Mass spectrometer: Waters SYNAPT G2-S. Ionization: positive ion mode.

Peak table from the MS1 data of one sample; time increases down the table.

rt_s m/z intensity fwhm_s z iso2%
755 115.701 1.2e3 12 - -
755 182.754 1.1e3 23 - -
755 182.638 1.0e3 11 - -
755 115.732 9.6e2 16 - -
755 182.870 8.9e2 18 - -
755 115.430 8.8e2 16 - -
755 182.612 8.7e2 13 - -
755 182.502 7.8e2 6 - -
755 115.878 6.9e2 9 - -
755 182.940 6.8e2 16 - -
755 182.980 5.8e2 15 - -
755 115.206 5.4e2 16 - -
755 115.569 5.4e2 16 - -
755 115.562 5.1e2 12 - -
755 180.439 5.0e2 8 - -
755 115.185 4.9e2 25 - -
755 118.359 4.0e2 12 - -
756 182.675 1.3e3 13 3 -
756 182.649 1.1e3 5 - -
756 115.806 1.1e3 26 - -
756 182.626 9.9e2 8 - -
756 115.855 8.0e2 21 - -
756 115.225 7.9e2 8 - -
756 182.115 6.4e2 8 - -
756 182.886 5.3e2 6 - -
756 113.949 4.7e2 9 - -
756 116.300 4.6e2 7 - -
756 115.539 4.5e2 8 - -
756 180.453 4.4e2 6 - -
756 114.095 3.9e2 6 - -
757 182.253 1.2e3 19 - -
757 115.867 9.6e2 16 - -
757 182.661 9.6e2 10 - -
757 182.632 8.8e2 11 - -
757 182.218 7.0e2 8 - -
757 182.592 7.0e2 27 - -
757 180.546 6.5e2 16 - -
757 117.971 6.2e2 10 - -
757 118.340 5.4e2 14 - -
757 115.549 5.1e2 6 - -
